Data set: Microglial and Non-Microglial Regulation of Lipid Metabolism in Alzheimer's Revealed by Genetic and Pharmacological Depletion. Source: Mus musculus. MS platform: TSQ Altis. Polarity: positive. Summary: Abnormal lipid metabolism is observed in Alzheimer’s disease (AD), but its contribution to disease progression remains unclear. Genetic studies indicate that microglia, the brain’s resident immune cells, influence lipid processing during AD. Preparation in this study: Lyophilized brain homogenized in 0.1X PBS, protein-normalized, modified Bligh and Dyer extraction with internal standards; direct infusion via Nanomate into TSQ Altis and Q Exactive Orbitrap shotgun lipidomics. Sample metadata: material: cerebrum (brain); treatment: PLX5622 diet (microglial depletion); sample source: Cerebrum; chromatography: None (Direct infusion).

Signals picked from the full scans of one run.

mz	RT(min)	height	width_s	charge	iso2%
969.8	6.76	3.1e5	7	-	-
877.8	6.76	3.1e5	14	-	-
748.7	6.77	9.9e5	9	-	-
898.6	6.77	4.8e5	62	-	-
633.1	6.77	3.2e5	14	-	-
859.2	6.77	3.2e5	5	-	-
868.6	6.79	4.9e5	168	-	-
946.3	6.79	3.5e5	18	-	-
920.7	6.79	3.4e5	12	-	-
941.6	6.79	3.4e5	18	-	-
943.2	6.79	2.9e5	9	-	-
952.9	6.80	3.3e5	163	-	-
960.0	6.80	2.9e5	8	-	-
939.5	6.80	2.9e5	15	-	-
960.9	6.80	2.9e5	166	1	-
889.9	6.83	3.0e5	9	-	-
866.3	6.84	3.3e5	20	-	-
744.2	6.84	3.3e5	6	-	-
936.5	6.84	3.3e5	11	-	-
891.3	6.84	2.9e5	12	-	-
950.7	6.85	3.2e5	139	-	-
750.4	6.88	9.0e5	204	-	-
914.8	6.88	5.7e5	197	-	-
730.3	6.88	5.6e5	7	-	-
704.2	6.88	3.3e5	8	-	-
729.6	6.89	3.8e5	147	-	-
688.6	6.89	3.4e5	10	-	-
923.6	6.89	3.2e5	47	1	-
922.1	6.89	3.1e5	7	-	-
904.2	6.89	3.0e5	28	-	-
970.7	6.89	3.0e5	7	-	-
965.6	6.89	2.9e5	160	-	-
994.8	6.89	2.9e5	145	-	-
692.1	6.91	7.6e5	7	-	-
826.9	6.91	4.3e5	11	-	-
908.3	6.91	3.5e5	5	-	-
983.7	6.91	3.1e5	152	-	-
898.1	6.91	3.1e5	6	-	-
938.3	6.91	3.0e5	20	-	-
876.6	6.92	4.5e5	143	-	-
918.0	6.92	3.9e5	6	-	-
687.3	6.92	3.7e5	131	-	-
941.7	6.92	3.1e5	136	-	-
617.4	6.92	3.0e5	232	-	-
985.6	6.92	3.0e5	51	-	-
748.7	6.93	1.0e6	134	-	-
827.5	6.93	5.8e5	203	-	-
884.6	6.93	4.6e5	227	-	-
868.9	6.93	4.3e5	9	-	-
716.2	6.93	3.5e5	138	-	-
905.7	6.93	3.3e5	137	-	-
867.1	6.93	3.2e5	10	-	-
641.4	6.93	3.1e5	177	-	-
932.5	6.93	3.0e5	35	-	-
987.4	6.93	2.9e5	153	-	-
947.8	6.93	2.9e5	154	-	-
674.9	6.95	7.9e5	131	-	-
605.4	6.95	3.4e5	380	-	-
976.4	6.95	3.3e5	133	-	-
688.9	6.95	3.1e5	125	-	-
944.8	6.96	3.1e5	131	-	-
728.9	6.96	3.0e5	3	-	-
619.3	6.96	3.0e5	178	-	-
939.1	6.96	3.0e5	6	-	-
991.5	6.97	3.1e5	14	-	-
945.7	6.97	3.1e5	141	-	-
942.3	6.97	3.0e5	15	-	-
667.1	6.97	2.9e5	128	-	-
990.6	6.97	2.9e5	176	-	-
855.6	6.99	6.2e5	571	-	-
661.4	6.99	3.7e5	31	-	-
867.6	6.99	3.5e5	253	-	-
637.2	6.99	3.5e5	185	-	-
980.2	7.00	2.9e5	159	-	-
885.8	9.02	3.9e5	140	-	-
601.8	9.02	3.4e5	134	-	-
895.2	9.04	3.0e5	135	-	-
910.3	9.07	3.3e5	137	-	-
651.2	9.07	3.0e5	127	-	-
447.2	9.09	4.6e5	60	-	-
901.6	9.09	3.6e5	321	-	-
431.2	9.09	3.2e5	60	-	-
942.9	9.09	3.1e5	146	-	-
719.2	9.09	3.0e5	142	-	-
720.6	9.11	3.7e5	338	-	-
729.2	9.11	3.2e5	182	-	-
982.7	9.11	3.1e5	146	-	-
415.2	9.11	3.0e5	60	-	-
944.6	9.11	2.9e5	31	-	-
365.2	9.13	2.5e6	60	-	-
730.3	9.13	5.5e5	131	-	-
904.6	9.13	3.9e5	319	-	-
845.4	9.13	3.3e5	132	-	-
907.8	9.13	3.2e5	140	-	-
713.7	9.13	3.1e5	134	-	-
939.6	9.15	3.1e5	48	-	-
912.7	9.17	4.3e5	188	-	-
876.4	9.17	3.7e5	18	-	-
445.2	9.20	4.5e5	60	-	-
911.6	9.20	3.6e5	207	-	-
